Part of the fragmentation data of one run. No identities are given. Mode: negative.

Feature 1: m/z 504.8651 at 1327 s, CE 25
peaks <- data.frame(mz = c(89.6389, 121.7802, 127.3098, 130.7824, 174.9550, 180.8053, 189.6039, 246.5153),
  intensity = c(78, 79, 66, 71, 100, 74, 66, 71))

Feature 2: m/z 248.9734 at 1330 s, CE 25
peaks <- data.frame(mz = c(112.9844, 248.9731),
  intensity = c(1, 100))

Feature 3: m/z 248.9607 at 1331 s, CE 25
peaks <- data.frame(mz = c(112.9844),
  intensity = c(100))

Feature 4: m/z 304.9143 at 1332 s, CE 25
peaks <- data.frame(mz = c(120.0709, 127.0546, 137.1345, 146.9605, 174.9554, 179.2327),
  intensity = c(12, 10, 9, 15, 100, 10))

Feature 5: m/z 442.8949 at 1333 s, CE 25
peaks <- data.frame(mz = c(79.6007, 102.9551, 131.2249, 183.3077, 264.9492, 367.6954),
  intensity = c(34, 100, 33, 36, 42, 36))

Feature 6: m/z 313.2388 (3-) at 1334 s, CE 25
peaks <- data.frame(mz = c(75.0065, 87.1749, 88.0774, 97.4759, 114.9347, 244.8972, 248.9729, 313.2384, 580.7050),
  intensity = c(100, 28, 26, 28, 40, 62, 40, 77, 67))

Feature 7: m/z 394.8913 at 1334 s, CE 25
peaks <- data.frame(mz = c(139.0367, 139.1035, 146.0151, 146.9376, 178.8777, 190.9279, 347.3686, 366.0465),
  intensity = c(35, 35, 33, 58, 37, 100, 39, 44))

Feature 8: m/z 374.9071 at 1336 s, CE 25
peaks <- data.frame(mz = c(102.9551, 112.9842, 238.8809, 253.2382),
  intensity = c(100, 24, 33, 25))

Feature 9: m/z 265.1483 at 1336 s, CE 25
peaks <- data.frame(mz = c(83.4075, 93.6757, 97.4780, 107.8328, 253.0047, 265.1472),
  intensity = c(12, 12, 22, 14, 14, 100))

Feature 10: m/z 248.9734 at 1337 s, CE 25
peaks <- data.frame(mz = c(112.9844, 248.9731),
  intensity = c(1, 100))

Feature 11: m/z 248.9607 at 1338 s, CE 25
peaks <- data.frame(mz = c(112.9843),
  intensity = c(100))

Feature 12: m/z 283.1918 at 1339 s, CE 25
peaks <- data.frame(mz = c(156.0984, 219.0515, 283.1917),
  intensity = c(37, 30, 100))

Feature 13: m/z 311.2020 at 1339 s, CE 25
peaks <- data.frame(mz = c(101.0626, 151.0880, 174.9554, 311.1979),
  intensity = c(5, 5, 100, 37))

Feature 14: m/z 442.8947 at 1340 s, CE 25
peaks <- data.frame(mz = c(96.1118, 102.9552, 160.0824, 369.3062),
  intensity = c(32, 100, 35, 36))

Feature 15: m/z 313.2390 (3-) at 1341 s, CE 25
peaks <- data.frame(mz = c(75.0066, 89.7652, 97.4783, 105.2639, 114.5899, 114.9346, 176.9096, 202.0620, 228.1147, 244.8969, 248.9728, 255.2328, 313.2373, 318.8382),
  intensity = c(68, 18, 49, 23, 19, 46, 24, 20, 26, 39, 34, 29, 100, 26))

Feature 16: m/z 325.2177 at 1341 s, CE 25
peaks <- data.frame(mz = c(97.4799, 107.0237, 248.0784, 325.2183),
  intensity = c(20, 22, 19, 100))

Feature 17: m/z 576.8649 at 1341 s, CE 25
peaks <- data.frame(mz = c(85.6022, 97.4803, 137.8103, 172.4175, 174.9558, 304.9139, 355.6037, 537.5725),
  intensity = c(52, 62, 51, 61, 69, 100, 46, 51))

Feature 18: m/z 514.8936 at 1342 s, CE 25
peaks <- data.frame(mz = c(76.2812, 82.2770, 97.4776, 110.7626, 125.6468, 135.5322, 153.4538, 167.3666, 174.9556, 178.8111, 220.4472, 242.9442),
  intensity = c(10, 9, 16, 11, 10, 13, 13, 12, 100, 11, 10, 60))

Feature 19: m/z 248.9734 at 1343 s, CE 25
peaks <- data.frame(mz = c(112.9844, 248.9731),
  intensity = c(1, 100))

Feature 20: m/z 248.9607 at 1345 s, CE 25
peaks <- data.frame(mz = c(112.9843),
  intensity = c(100))

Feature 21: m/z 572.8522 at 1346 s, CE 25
peaks <- data.frame(mz = c(92.1240, 97.4804, 104.8660, 123.1688, 181.5945, 252.3170),
  intensity = c(73, 100, 78, 69, 67, 68))

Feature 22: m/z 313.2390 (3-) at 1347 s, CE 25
peaks <- data.frame(mz = c(75.0065, 85.4724, 97.4770, 114.9349, 120.3904, 152.8708, 166.5535, 176.9107, 244.8959, 248.9731, 282.7373, 313.2386, 478.5765),
  intensity = c(77, 19, 63, 29, 17, 17, 25, 26, 43, 19, 20, 100, 18))

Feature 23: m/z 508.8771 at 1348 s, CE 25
peaks <- data.frame(mz = c(97.4785, 104.4229, 129.5760, 129.8119, 174.9555, 296.4456, 304.9144, 314.4791),
  intensity = c(58, 32, 29, 28, 55, 28, 100, 30))

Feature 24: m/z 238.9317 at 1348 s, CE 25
peaks <- data.frame(mz = c(95.8649, 99.0964, 102.9556, 112.9842, 117.1403, 170.8920, 195.1381),
  intensity = c(14, 13, 100, 13, 14, 16, 20))

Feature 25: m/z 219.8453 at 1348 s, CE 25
peaks <- data.frame(mz = c(137.1494, 142.0453, 219.8447),
  intensity = c(9, 9, 100))

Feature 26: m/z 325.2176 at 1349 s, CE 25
peaks <- data.frame(mz = c(131.8246, 136.0613, 164.1243, 184.8377, 201.2096, 244.0017, 272.1459, 325.2169),
  intensity = c(12, 14, 11, 12, 13, 12, 13, 100))

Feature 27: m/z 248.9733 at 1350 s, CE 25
peaks <- data.frame(mz = c(112.9843, 248.9731),
  intensity = c(1, 100))

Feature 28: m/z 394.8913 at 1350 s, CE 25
peaks <- data.frame(mz = c(81.9932, 97.4775, 118.3511, 148.3060, 185.6993, 189.6092, 190.9280, 233.9652, 269.6562),
  intensity = c(33, 65, 37, 33, 38, 36, 100, 35, 36))

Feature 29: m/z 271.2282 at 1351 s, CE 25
peaks <- data.frame(mz = c(128.1423, 261.1621, 271.2274),
  intensity = c(12, 13, 100))

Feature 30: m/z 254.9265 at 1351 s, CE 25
peaks <- data.frame(mz = c(78.9570, 186.9397),
  intensity = c(7, 100))

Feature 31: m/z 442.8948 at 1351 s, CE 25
peaks <- data.frame(mz = c(102.9549, 337.1468, 384.7497, 386.2258),
  intensity = c(100, 48, 33, 38))

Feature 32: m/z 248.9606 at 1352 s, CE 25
peaks <- data.frame(mz = c(112.9843),
  intensity = c(100))

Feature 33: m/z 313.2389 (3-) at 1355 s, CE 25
peaks <- data.frame(mz = c(75.0066, 87.6933, 97.4787, 103.1989, 114.0182, 114.9348, 123.3866, 171.3856, 244.8973, 248.9722, 313.2370, 332.9865, 563.5775),
  intensity = c(99, 23, 62, 26, 29, 48, 30, 29, 69, 31, 100, 31, 33))

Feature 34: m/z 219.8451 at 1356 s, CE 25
peaks <- data.frame(mz = c(159.0049, 164.2138, 219.8455),
  intensity = c(10, 9, 100))

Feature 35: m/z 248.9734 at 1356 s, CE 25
peaks <- data.frame(mz = c(112.9843, 248.9731),
  intensity = c(1, 100))

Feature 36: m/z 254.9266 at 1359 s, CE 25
peaks <- data.frame(mz = c(78.9571, 186.9401),
  intensity = c(11, 100))

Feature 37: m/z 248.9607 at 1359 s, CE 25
peaks <- data.frame(mz = c(112.9844),
  intensity = c(100))

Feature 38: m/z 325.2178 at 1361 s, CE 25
peaks <- data.frame(mz = c(97.4776, 134.3849, 278.4076, 325.2176),
  intensity = c(39, 14, 15, 100))

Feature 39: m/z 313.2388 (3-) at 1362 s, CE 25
peaks <- data.frame(mz = c(75.0066, 76.5484, 97.4764, 100.0738, 102.9744, 114.9345, 237.9192, 244.8967, 248.9737, 298.6006, 313.2387, 398.9145, 580.8795, 580.9717),
  intensity = c(80, 24, 29, 21, 29, 56, 21, 38, 53, 19, 100, 19, 60, 41))

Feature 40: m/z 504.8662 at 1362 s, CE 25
peaks <- data.frame(mz = c(88.4020, 97.4802, 164.9271, 174.9557, 220.2869),
  intensity = c(67, 73, 100, 99, 62))

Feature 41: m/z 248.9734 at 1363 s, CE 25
peaks <- data.frame(mz = c(112.9844, 248.9731),
  intensity = c(1, 100))

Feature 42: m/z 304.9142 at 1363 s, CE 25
peaks <- data.frame(mz = c(97.4799, 146.9603, 152.3180, 164.7323, 168.7562, 174.9554, 177.6619, 229.7927),
  intensity = c(16, 11, 8, 7, 8, 100, 10, 8))

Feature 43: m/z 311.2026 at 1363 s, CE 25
peaks <- data.frame(mz = c(146.9607, 174.9554, 252.9181),
  intensity = c(10, 100, 5))

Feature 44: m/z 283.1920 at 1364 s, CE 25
peaks <- data.frame(mz = c(90.9478, 208.7709, 283.1917),
  intensity = c(35, 33, 100))

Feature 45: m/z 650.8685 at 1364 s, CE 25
peaks <- data.frame(mz = c(174.9555, 242.9433, 580.8910, 580.9688),
  intensity = c(68, 100, 71, 23))

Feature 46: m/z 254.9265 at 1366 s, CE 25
peaks <- data.frame(mz = c(78.9571, 158.1671, 186.9396, 211.1720),
  intensity = c(7, 7, 100, 11))

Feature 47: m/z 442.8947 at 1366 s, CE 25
peaks <- data.frame(mz = c(79.0764, 102.9552, 164.8667, 298.1796, 387.1366),
  intensity = c(50, 100, 60, 58, 51))

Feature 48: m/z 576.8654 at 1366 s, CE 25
peaks <- data.frame(mz = c(96.9900, 125.1336, 174.9555, 304.9137, 360.3566),
  intensity = c(43, 58, 70, 100, 44))

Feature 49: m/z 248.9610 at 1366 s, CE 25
peaks <- data.frame(mz = c(112.9844),
  intensity = c(100))

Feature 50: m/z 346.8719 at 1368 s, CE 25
peaks <- data.frame(mz = c(82.1997, 84.8026, 97.4765, 100.6069, 127.7308, 248.9734),
  intensity = c(17, 15, 25, 16, 17, 100))

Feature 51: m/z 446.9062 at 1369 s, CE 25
peaks <- data.frame(mz = c(100.1089, 163.2065, 174.9553, 234.0472, 242.9437, 308.1465, 309.3395, 312.3396, 383.8830),
  intensity = c(8, 8, 100, 9, 42, 9, 9, 9, 10))

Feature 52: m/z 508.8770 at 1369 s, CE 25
peaks <- data.frame(mz = c(83.0875, 103.0131, 117.0575, 120.9712, 173.8642, 174.9556, 304.9140, 381.1518, 417.7699, 474.1352, 504.1530),
  intensity = c(23, 22, 22, 19, 24, 34, 100, 24, 24, 29, 34))

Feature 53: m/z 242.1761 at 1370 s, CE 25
peaks <- data.frame(mz = c(127.9500, 146.9600, 174.9551, 181.9573, 242.1755),
  intensity = c(12, 27, 100, 12, 76))

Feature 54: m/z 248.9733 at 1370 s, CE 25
peaks <- data.frame(mz = c(112.9844, 248.9731),
  intensity = c(1, 100))

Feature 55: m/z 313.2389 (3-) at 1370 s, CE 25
peaks <- data.frame(mz = c(75.0067, 97.4772, 114.9350, 178.4741, 180.7643, 244.8972, 248.9730, 255.2337, 313.2383, 722.6232),
  intensity = c(80, 41, 43, 20, 22, 47, 63, 26, 100, 28))

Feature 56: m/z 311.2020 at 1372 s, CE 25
peaks <- data.frame(mz = c(146.9603, 174.9554, 242.9422, 311.1983),
  intensity = c(8, 100, 5, 39))

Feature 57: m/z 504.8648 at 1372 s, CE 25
peaks <- data.frame(mz = c(164.9266, 174.9549, 209.2199, 384.1776, 503.0276),
  intensity = c(100, 91, 73, 74, 70))

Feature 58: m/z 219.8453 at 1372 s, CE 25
peaks <- data.frame(mz = c(89.8822, 89.9767, 219.8454),
  intensity = c(11, 10, 100))

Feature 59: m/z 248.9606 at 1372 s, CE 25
peaks <- data.frame(mz = c(112.9843),
  intensity = c(100))

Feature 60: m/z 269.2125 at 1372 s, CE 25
peaks <- data.frame(mz = c(106.8451, 269.2123),
  intensity = c(8, 100))

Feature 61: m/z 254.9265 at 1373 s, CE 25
peaks <- data.frame(mz = c(78.9571, 186.9398),
  intensity = c(11, 100))

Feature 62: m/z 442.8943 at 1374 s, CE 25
peaks <- data.frame(mz = c(86.0472, 102.9552, 240.0519, 300.8842),
  intensity = c(53, 100, 51, 61))

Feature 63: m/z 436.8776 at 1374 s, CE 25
peaks <- data.frame(mz = c(81.4409, 96.7846, 97.4779, 164.9263, 232.9142, 322.4672, 388.5869),
  intensity = c(53, 43, 100, 79, 68, 53, 50))

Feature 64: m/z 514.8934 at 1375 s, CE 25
peaks <- data.frame(mz = c(90.9924, 147.8242, 174.9550, 242.9434),
  intensity = c(11, 12, 100, 47))

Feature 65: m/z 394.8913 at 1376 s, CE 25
peaks <- data.frame(mz = c(97.4762, 146.9372, 190.9273, 306.1544),
  intensity = c(51, 100, 91, 43))

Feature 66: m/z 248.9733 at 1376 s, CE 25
peaks <- data.frame(mz = c(112.9844, 248.9731),
  intensity = c(1, 100))

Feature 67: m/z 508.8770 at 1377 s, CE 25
peaks <- data.frame(mz = c(161.8839, 163.1888, 174.9553, 182.2106, 276.8558, 304.9149, 374.0896, 447.2748),
  intensity = c(16, 18, 22, 15, 18, 100, 16, 15))

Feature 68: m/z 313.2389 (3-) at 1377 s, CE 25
peaks <- data.frame(mz = c(75.0065, 97.4765, 187.1053, 244.8958, 248.9739, 313.2394, 322.8426, 379.2324, 426.7736, 438.8456, 605.9910, 762.4394, 849.6305, 873.3442),
  intensity = c(100, 39, 21, 66, 54, 67, 22, 23, 27, 22, 25, 22, 26, 26))

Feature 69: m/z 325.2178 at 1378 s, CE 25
peaks <- data.frame(mz = c(105.1055, 130.0642, 275.8152, 325.2179),
  intensity = c(18, 18, 16, 100))

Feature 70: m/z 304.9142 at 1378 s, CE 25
peaks <- data.frame(mz = c(146.9604, 174.9408, 174.9553, 192.9632, 234.7707),
  intensity = c(17, 13, 100, 8, 8))

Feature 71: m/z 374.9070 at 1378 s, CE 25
peaks <- data.frame(mz = c(86.0265, 102.9549, 119.1314, 238.8796),
  intensity = c(44, 100, 45, 68))

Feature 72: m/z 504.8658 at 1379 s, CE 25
peaks <- data.frame(mz = c(83.4732, 88.2969, 97.4766, 136.8458, 146.7275, 148.3346, 151.3037, 164.9267, 174.9555, 193.2764),
  intensity = c(47, 40, 91, 43, 42, 52, 40, 100, 84, 44))

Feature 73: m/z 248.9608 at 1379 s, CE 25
peaks <- data.frame(mz = c(112.9844),
  intensity = c(100))

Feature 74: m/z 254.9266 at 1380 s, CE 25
peaks <- data.frame(mz = c(78.9572, 84.9206, 186.9399),
  intensity = c(14, 6, 100))

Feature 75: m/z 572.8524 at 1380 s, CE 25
peaks <- data.frame(mz = c(85.6201, 96.1823, 112.7565, 206.5930, 217.4662, 255.9045, 258.6827, 524.7055, 541.9255),
  intensity = c(62, 62, 72, 75, 77, 75, 100, 85, 75))

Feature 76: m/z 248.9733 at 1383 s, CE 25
peaks <- data.frame(mz = c(112.9844, 248.9731),
  intensity = c(1, 100))

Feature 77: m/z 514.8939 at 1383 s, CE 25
peaks <- data.frame(mz = c(84.0339, 174.9553, 184.7893, 197.0254, 242.9426, 295.0226, 306.8935, 309.1495, 341.7606, 396.1627, 498.3831),
  intensity = c(13, 100, 18, 13, 57, 14, 16, 16, 20, 21, 18))

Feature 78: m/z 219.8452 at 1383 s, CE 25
peaks <- data.frame(mz = c(75.9285, 86.6774, 97.4787, 128.2557, 219.8452),
  intensity = c(8, 10, 19, 8, 100))

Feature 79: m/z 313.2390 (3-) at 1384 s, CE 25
peaks <- data.frame(mz = c(75.0065, 75.0102, 75.0772, 75.5270, 81.7698, 97.4754, 114.9351, 206.6130, 223.5473, 244.8973, 248.9734, 259.2844, 313.2387),
  intensity = c(95, 28, 25, 26, 27, 57, 62, 27, 29, 89, 66, 27, 100))

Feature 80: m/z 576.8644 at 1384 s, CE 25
peaks <- data.frame(mz = c(134.0631, 172.0790, 304.9146, 345.3385, 442.7228, 573.4612),
  intensity = c(23, 27, 100, 24, 26, 25))

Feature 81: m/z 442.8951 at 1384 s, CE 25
peaks <- data.frame(mz = c(102.9551, 192.1729, 246.2774, 286.2733),
  intensity = c(100, 46, 53, 62))

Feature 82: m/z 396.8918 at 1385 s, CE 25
peaks <- data.frame(mz = c(80.0553, 146.9228, 192.9288, 278.0946, 291.1962, 317.8732, 328.2958),
  intensity = c(53, 100, 64, 58, 50, 79, 64))

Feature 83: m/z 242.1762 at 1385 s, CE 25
peaks <- data.frame(mz = c(132.0802, 146.9599, 166.1607, 174.9553, 177.8420, 242.1756),
  intensity = c(11, 32, 11, 100, 11, 88))

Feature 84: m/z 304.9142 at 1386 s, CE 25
peaks <- data.frame(mz = c(91.0978, 97.4787, 118.3344, 146.9603, 174.9551, 250.3853),
  intensity = c(8, 16, 8, 11, 100, 8))

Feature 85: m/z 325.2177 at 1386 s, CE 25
peaks <- data.frame(mz = c(97.4782, 284.7646, 325.2181),
  intensity = c(34, 19, 100))

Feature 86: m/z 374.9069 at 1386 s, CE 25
peaks <- data.frame(mz = c(102.9548, 152.1023, 162.1169, 238.8808, 316.1966),
  intensity = c(100, 31, 28, 43, 29))

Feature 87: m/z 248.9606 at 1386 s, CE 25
peaks <- data.frame(mz = c(112.9844),
  intensity = c(100))

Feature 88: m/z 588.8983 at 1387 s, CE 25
peaks <- data.frame(mz = c(97.4764, 112.9841, 194.5879, 207.7450, 225.8335, 248.9604, 412.5536),
  intensity = c(65, 100, 65, 64, 50, 80, 55))

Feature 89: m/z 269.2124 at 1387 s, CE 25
peaks <- data.frame(mz = c(116.9657, 199.1330, 269.2121),
  intensity = c(8, 7, 100))

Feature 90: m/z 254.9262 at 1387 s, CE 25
peaks <- data.frame(mz = c(78.9571, 83.1193, 167.7983, 186.9138, 186.9396),
  intensity = c(12, 7, 8, 8, 100))

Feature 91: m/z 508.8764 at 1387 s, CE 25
peaks <- data.frame(mz = c(81.8483, 97.4763, 150.4149, 174.9558, 304.9144),
  intensity = c(14, 17, 16, 18, 100))

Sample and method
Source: Homo sapiens
Acquired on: Thermo Q Exactive Orbitrap
Run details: blank or medium control
Study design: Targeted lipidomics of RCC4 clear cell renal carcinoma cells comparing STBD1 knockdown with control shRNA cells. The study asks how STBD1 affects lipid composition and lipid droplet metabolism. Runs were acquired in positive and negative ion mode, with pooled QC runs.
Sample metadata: medium: DMEM with 10% fetal bovine serum; method: negative ion mode; genotype: control shRNA (shNC); strain: RCC4; material: renal cancer cells; extract: methanol-chloroform lipid extraction
Dataset: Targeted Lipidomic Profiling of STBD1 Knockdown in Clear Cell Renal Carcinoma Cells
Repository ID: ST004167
